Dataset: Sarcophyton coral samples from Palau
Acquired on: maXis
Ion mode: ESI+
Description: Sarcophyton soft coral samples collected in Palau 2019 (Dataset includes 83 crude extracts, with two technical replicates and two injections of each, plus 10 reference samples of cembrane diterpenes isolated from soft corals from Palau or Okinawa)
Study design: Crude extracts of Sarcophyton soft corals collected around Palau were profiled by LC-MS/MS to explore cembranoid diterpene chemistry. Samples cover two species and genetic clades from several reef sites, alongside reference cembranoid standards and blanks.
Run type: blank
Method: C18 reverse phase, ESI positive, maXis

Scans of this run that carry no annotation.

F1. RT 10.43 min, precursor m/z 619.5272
[269.923,45], [287.932,38], [289.929,60], [290.917,41], [291.925,40], [331.944,72], [333.938,39], [351.954,60], [363.280,124], [393.964,188], [395.959,45], [413.969,145], [415.967,146], [455.986,187], [457.979,50], [475.990,179], [477.986,370], [478.980,37], [540.004,999], [541.009,69], [558.016,341], [619.526,337]

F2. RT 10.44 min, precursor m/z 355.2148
[169.031,56], [235.079,51], [241.106,56], [353.148,173], [355.215,999]

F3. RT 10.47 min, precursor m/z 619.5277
[287.937,31], [289.930,76], [309.943,35], [311.934,34], [331.943,90], [351.951,73], [353.946,36], [363.279,219], [364.282,49], [393.964,181], [395.957,37], [413.972,116], [415.966,115], [455.982,205], [457.977,42], [475.992,157], [477.986,305], [478.992,36], [540.003,999], [541.005,76], [558.015,311], [619.527,421]

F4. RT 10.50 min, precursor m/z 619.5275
[267.927,49], [269.923,51], [287.932,50], [289.931,104], [329.947,42], [331.943,135], [333.942,49], [351.948,116], [353.946,52], [363.278,229], [364.282,52], [393.963,215], [413.970,177], [415.967,136], [455.983,221], [457.978,74], [475.988,258], [477.985,403], [540.004,999], [541.007,93], [558.015,351], [619.527,496]

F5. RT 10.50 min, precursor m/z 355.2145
[76.898,48], [265.085,54], [295.137,71], [353.236,45], [355.216,999]

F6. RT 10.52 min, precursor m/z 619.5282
[125.963,47], [287.934,42], [289.931,52], [290.915,49], [331.943,123], [333.939,52], [351.949,80], [353.948,50], [363.277,264], [364.279,54], [393.963,201], [395.960,42], [413.971,156], [415.968,112], [455.983,223], [457.973,43], [475.990,207], [477.985,410], [540.004,999], [541.008,103], [558.015,306], [619.527,515]

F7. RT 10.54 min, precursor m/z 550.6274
[135.091,9], [211.081,8], [262.238,9], [266.985,8], [293.158,8], [296.319,38], [297.321,16], [298.337,28], [305.129,8], [351.197,9], [375.128,8], [493.995,10], [547.386,12], [547.435,10], [550.626,999]

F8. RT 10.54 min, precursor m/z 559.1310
[123.013,57], [311.140,51], [556.406,49], [557.290,70], [557.446,140], [557.488,180], [559.128,999]

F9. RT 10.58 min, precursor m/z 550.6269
[123.096,10], [179.083,9], [193.065,9], [209.059,8], [223.042,10], [281.042,9], [296.317,38], [298.339,45], [307.136,10], [355.065,14], [363.166,9], [534.599,11], [548.612,11], [550.626,999]

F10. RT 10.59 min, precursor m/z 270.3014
[109.070,47], [186.200,313], [187.203,45], [270.302,999]

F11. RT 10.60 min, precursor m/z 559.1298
[91.024,66], [226.027,58], [313.157,70], [505.271,53], [557.383,55], [557.469,85], [559.128,999]

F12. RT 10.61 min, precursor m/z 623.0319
[125.964,39], [186.943,42], [287.935,42], [290.915,41], [291.925,38], [331.943,88], [351.951,55], [363.281,43], [393.962,190], [413.970,124], [415.967,126], [455.984,159], [457.982,46], [475.991,188], [477.985,321], [540.004,852], [541.003,79], [558.014,275], [619.529,75], [620.531,82], [621.530,54], [623.031,999]

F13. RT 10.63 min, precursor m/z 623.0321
[289.930,40], [290.915,38], [331.943,85], [393.963,144], [395.958,34], [413.971,114], [415.965,89], [455.984,124], [475.990,121], [477.986,278], [540.004,646], [541.003,87], [558.016,216], [620.528,60], [623.032,999]

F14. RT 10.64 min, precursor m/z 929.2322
[167.034,9], [177.065,6], [223.047,10], [224.044,6], [239.073,7], [281.037,6], [285.002,8], [297.069,8], [299.054,25], [301.052,6], [355.061,40], [356.061,20], [357.059,31], [358.060,13], [360.022,6], [371.094,22], [372.091,8], [373.092,16], [429.085,7], [430.087,24], [431.080,14], [929.231,999]

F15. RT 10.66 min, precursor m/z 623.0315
[289.930,58], [331.944,80], [351.951,71], [353.949,50], [393.964,132], [413.972,115], [415.966,107], [455.982,162], [457.978,62], [475.990,151], [477.985,303], [540.005,794], [541.008,95], [558.018,232], [623.031,999]

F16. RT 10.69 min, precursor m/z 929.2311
[223.047,8], [239.079,9], [286.000,6], [299.047,17], [300.054,8], [301.050,7], [355.061,54], [356.061,25], [357.058,28], [358.061,11], [359.020,17], [360.020,14], [361.019,10], [371.092,15], [372.091,13], [373.095,7], [374.092,7], [429.082,16], [430.083,14], [431.083,10], [446.112,8], [929.230,999]

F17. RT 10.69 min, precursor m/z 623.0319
[269.921,40], [289.929,80], [331.943,71], [351.951,59], [393.963,138], [395.959,42], [413.971,105], [415.966,75], [455.982,118], [457.977,39], [475.989,215], [477.985,326], [540.004,867], [541.006,101], [558.015,278], [623.030,999]

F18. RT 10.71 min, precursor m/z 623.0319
[269.921,49], [287.935,43], [289.930,84], [290.914,53], [329.951,44], [331.943,109], [351.951,85], [353.942,42], [391.969,47], [393.963,260], [413.972,133], [415.965,122], [455.982,167], [457.979,63], [475.988,198], [477.985,356], [478.977,47], [540.004,844], [541.004,66], [558.016,330], [559.020,37], [623.033,999]

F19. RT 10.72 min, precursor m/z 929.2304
[226.035,13], [285.001,13], [299.046,18], [300.048,19], [341.006,19], [355.060,45], [356.059,42], [357.071,22], [359.019,18], [360.016,18], [361.019,15], [371.100,24], [373.095,20], [429.088,19], [431.077,13], [929.229,999]

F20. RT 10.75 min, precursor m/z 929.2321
[299.051,30], [300.046,26], [355.059,59], [356.063,41], [357.067,29], [360.022,30], [361.015,30], [373.091,36], [446.114,22], [899.602,20], [926.670,22], [929.231,999]

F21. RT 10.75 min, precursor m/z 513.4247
[223.077,59], [256.249,214], [265.128,40], [283.247,146], [284.255,42], [311.146,63], [356.379,94], [357.379,69], [511.288,61], [513.426,999]

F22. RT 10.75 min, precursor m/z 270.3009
[107.056,55], [186.201,384], [226.234,112], [227.242,75], [268.257,52], [270.301,999]

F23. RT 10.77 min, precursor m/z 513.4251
[137.033,28], [181.060,26], [197.054,21], [202.880,21], [221.060,22], [237.091,22], [251.074,22], [256.247,53], [267.105,30], [272.285,29], [283.249,162], [284.244,21], [311.281,26], [356.380,53], [357.388,40], [513.424,999]

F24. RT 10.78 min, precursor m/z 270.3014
[102.094,40], [133.074,46], [186.201,308], [187.206,62], [226.236,107], [254.231,58], [270.302,999]

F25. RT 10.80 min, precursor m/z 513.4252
[160.998,50], [174.005,51], [207.041,53], [256.246,80], [274.259,50], [283.250,133], [321.156,63], [356.380,74], [357.384,85], [511.215,81], [511.286,55], [513.427,999]

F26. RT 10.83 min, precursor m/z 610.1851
[147.040,75], [149.019,167], [167.033,144], [221.066,206], [239.078,344], [240.080,69], [266.984,115], [281.037,143], [284.996,338], [285.996,82], [299.049,370], [300.052,105], [301.048,45], [344.968,70], [355.061,999], [356.060,348], [357.060,177], [400.978,98], [415.030,115], [416.030,56], [418.990,83], [419.990,55]

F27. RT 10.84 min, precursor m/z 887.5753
[531.233,103], [532.240,39], [548.240,41], [549.251,31], [559.234,70], [560.243,24], [591.259,999], [592.261,346], [593.266,89], [608.269,106], [609.266,363], [610.278,179], [611.274,55], [869.562,68], [870.566,70], [871.567,26], [887.573,212]

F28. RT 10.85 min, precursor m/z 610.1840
[73.012,102], [147.041,64], [149.020,158], [167.033,141], [221.067,161], [239.079,342], [240.079,82], [266.985,121], [281.037,157], [284.997,363], [285.998,100], [299.049,364], [300.051,94], [301.049,54], [344.967,53], [355.061,999], [356.062,364], [357.058,233], [400.977,95], [415.029,83], [418.990,115], [419.990,55]

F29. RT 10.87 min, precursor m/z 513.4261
[90.947,65], [137.034,68], [181.061,83], [228.217,57], [235.115,50], [256.250,203], [283.247,193], [356.379,71], [357.385,65], [513.424,999]

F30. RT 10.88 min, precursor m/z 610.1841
[73.011,110], [147.041,78], [149.020,173], [167.033,171], [221.067,229], [239.079,405], [240.080,83], [266.986,128], [281.038,120], [284.997,362], [285.998,96], [299.049,424], [300.051,93], [301.048,66], [344.966,75], [355.061,999], [356.062,334], [357.059,202], [400.977,107], [415.030,84], [418.989,155], [419.991,68]

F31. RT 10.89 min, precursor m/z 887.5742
[515.244,27], [531.236,95], [532.246,27], [536.235,21], [549.245,75], [559.243,48], [560.243,43], [591.259,999], [592.263,364], [593.270,81], [608.262,104], [609.270,362], [610.275,152], [611.275,37], [869.560,94], [870.567,40], [887.574,264]

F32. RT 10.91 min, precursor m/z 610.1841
[73.012,88], [147.041,87], [149.020,176], [167.033,138], [221.066,171], [239.079,404], [240.080,72], [266.985,127], [281.035,86], [282.039,70], [284.997,357], [286.000,89], [299.049,321], [300.053,99], [344.970,90], [355.061,999], [356.061,334], [357.057,155], [400.977,99], [401.979,75], [415.034,88], [418.988,142]

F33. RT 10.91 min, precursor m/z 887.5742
[503.237,20], [515.241,22], [531.239,144], [532.236,39], [549.247,95], [550.249,34], [559.244,58], [560.233,58], [590.251,39], [591.259,999], [592.262,398], [593.265,108], [594.278,34], [608.265,147], [609.271,467], [610.270,142], [611.276,35], [869.563,112], [870.562,82], [871.570,27], [887.575,245]

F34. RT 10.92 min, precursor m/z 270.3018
[123.070,33], [186.201,288], [187.207,59], [189.099,40], [226.240,72], [254.232,32], [270.301,999]

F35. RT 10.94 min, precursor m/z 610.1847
[73.011,187], [149.021,75], [167.032,166], [221.068,135], [239.078,402], [240.078,171], [266.982,133], [281.039,143], [284.996,293], [286.001,127], [286.999,67], [299.050,507], [300.050,132], [344.967,72], [355.061,999], [356.059,395], [357.059,254], [400.973,184], [415.031,100], [418.985,159], [608.544,72], [608.669,110]

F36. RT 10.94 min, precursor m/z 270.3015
[102.097,30], [184.184,54], [186.201,260], [226.234,127], [230.117,49], [254.232,29], [270.301,999]

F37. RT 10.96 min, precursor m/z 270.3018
[83.053,37], [116.035,35], [184.188,47], [186.202,387], [187.203,77], [226.233,118], [227.240,47], [270.302,999]

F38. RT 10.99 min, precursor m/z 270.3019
[184.186,41], [186.203,323], [187.207,50], [226.234,69], [254.235,33], [270.301,999]

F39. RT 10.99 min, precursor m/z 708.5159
[205.061,29], [355.183,30], [359.204,30], [389.178,53], [439.194,154], [440.200,65], [495.264,782], [496.265,344], [497.273,45], [551.326,999], [552.277,30], [552.332,347], [553.341,60], [607.391,924], [608.395,425], [609.392,101], [663.453,904], [664.455,457], [665.465,51], [705.549,32], [706.566,34], [708.513,52]

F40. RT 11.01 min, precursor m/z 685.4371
[685.437,999]

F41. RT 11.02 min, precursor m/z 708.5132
[383.131,21], [439.198,113], [440.202,47], [495.263,789], [496.265,268], [497.266,47], [551.326,999], [552.329,384], [553.338,108], [607.390,983], [608.394,446], [609.397,79], [663.455,819], [664.458,363], [665.462,82], [708.513,25]

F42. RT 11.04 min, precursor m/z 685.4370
[685.437,999]

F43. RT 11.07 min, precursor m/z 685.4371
[682.596,6], [685.438,999]

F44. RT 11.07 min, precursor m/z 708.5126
[439.197,167], [440.199,51], [495.264,759], [496.271,231], [497.278,40], [551.328,999], [552.331,348], [553.338,60], [607.388,818], [608.395,358], [609.395,51], [663.456,565], [664.455,284], [665.459,80], [705.537,21]

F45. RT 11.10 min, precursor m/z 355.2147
[134.043,59], [223.075,83], [295.175,55], [353.161,98], [353.230,57], [355.213,999]

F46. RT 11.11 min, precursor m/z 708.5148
[331.177,43], [357.199,46], [369.166,44], [393.226,57], [439.201,243], [495.265,714], [496.269,162], [497.269,70], [551.324,999], [552.329,505], [553.325,50], [607.392,987], [608.393,402], [609.397,78], [617.791,47], [645.532,43], [663.455,793], [664.460,290], [665.460,105], [705.504,51], [706.605,55]

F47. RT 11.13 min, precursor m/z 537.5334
[281.282,160], [282.266,999], [283.270,202], [284.275,29], [299.292,180], [300.297,44], [537.535,33]

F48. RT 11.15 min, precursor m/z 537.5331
[281.282,177], [282.266,999], [283.269,254], [284.272,21], [299.293,185], [300.295,33], [537.538,28]

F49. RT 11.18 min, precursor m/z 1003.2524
[223.045,7], [299.052,11], [343.000,10], [355.057,47], [356.059,39], [357.058,19], [358.059,8], [359.016,27], [359.064,7], [360.024,10], [371.096,14], [372.096,17], [373.093,15], [416.035,7], [429.076,21], [430.082,14], [431.077,13], [432.079,9], [433.076,8], [445.117,7], [447.113,8], [1003.250,999]

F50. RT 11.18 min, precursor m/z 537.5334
[264.251,29], [281.282,173], [282.266,999], [283.271,214], [284.277,30], [299.293,169], [300.296,45], [537.536,24]

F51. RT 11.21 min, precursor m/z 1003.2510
[284.998,22], [285.998,9], [297.072,6], [299.045,26], [341.001,6], [355.059,54], [356.061,17], [357.059,32], [359.017,14], [359.060,7], [360.027,11], [371.094,30], [372.093,12], [373.090,24], [429.089,15], [430.079,18], [431.090,7], [432.087,14], [446.116,12], [1003.251,999]

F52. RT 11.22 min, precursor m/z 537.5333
[281.285,118], [282.266,999], [283.268,183], [299.295,163], [300.294,27], [301.322,22], [310.297,24], [355.063,22], [365.153,24], [399.210,29]

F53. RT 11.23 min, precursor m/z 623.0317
[167.981,51], [269.921,58], [274.920,44], [287.932,41], [289.930,61], [331.945,108], [351.951,49], [352.934,53], [353.945,50], [393.962,187], [395.961,50], [413.969,92], [415.967,147], [455.984,175], [457.977,65], [475.989,126], [477.985,386], [540.004,857], [541.008,136], [558.018,282], [623.032,999]

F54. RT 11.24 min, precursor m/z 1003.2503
[297.066,22], [299.056,46], [355.067,53], [356.062,42], [357.065,29], [359.013,22], [361.014,23], [362.914,26], [371.092,21], [447.106,26], [1003.251,999]

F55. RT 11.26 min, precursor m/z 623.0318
[287.935,57], [289.930,53], [290.915,45], [309.939,44], [331.945,96], [333.940,50], [351.950,66], [352.936,42], [353.947,52], [393.965,176], [395.955,50], [413.970,116], [415.964,149], [416.963,41], [455.983,173], [457.980,98], [475.990,190], [477.986,322], [540.004,884], [541.003,105], [558.016,308], [623.032,999]

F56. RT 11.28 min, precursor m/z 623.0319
[125.963,35], [269.922,46], [289.928,47], [331.946,93], [333.939,40], [353.946,50], [393.964,174], [395.958,45], [413.967,117], [415.965,116], [455.983,123], [457.981,69], [475.990,167], [477.985,375], [478.987,33], [540.005,843], [541.008,103], [558.013,254], [623.033,999]

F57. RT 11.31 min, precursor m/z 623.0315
[269.921,43], [287.933,45], [289.928,52], [309.943,37], [331.944,109], [351.948,64], [353.947,49], [391.963,38], [393.963,166], [413.971,135], [415.966,122], [455.982,164], [457.981,74], [475.989,198], [477.987,303], [478.984,58], [540.004,768], [541.009,113], [558.013,218], [621.493,38], [623.031,999]

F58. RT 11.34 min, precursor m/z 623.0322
[269.923,39], [309.940,41], [329.949,56], [331.940,75], [351.951,55], [353.944,35], [393.965,125], [395.962,43], [413.969,149], [415.968,83], [455.982,129], [457.975,36], [475.986,159], [477.984,300], [478.981,57], [540.004,756], [541.007,92], [558.015,231], [623.031,999]

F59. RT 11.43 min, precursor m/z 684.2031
[147.039,109], [149.020,245], [167.033,310], [207.012,96], [221.067,146], [225.026,149], [239.079,390], [240.079,91], [281.038,91], [284.998,343], [299.047,151], [341.007,385], [355.061,653], [356.065,160], [359.021,999], [360.018,144], [361.017,104], [418.991,91], [429.081,783], [430.081,203], [431.083,114], [682.601,224]

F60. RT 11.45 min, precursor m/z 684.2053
[147.042,136], [149.019,280], [167.033,170], [221.068,186], [225.024,325], [239.076,294], [240.077,114], [266.986,114], [284.997,230], [299.052,290], [341.009,375], [342.007,178], [355.060,725], [356.064,215], [357.061,187], [359.020,999], [360.023,243], [361.018,134], [429.082,691], [430.085,270], [431.076,176], [682.597,160]
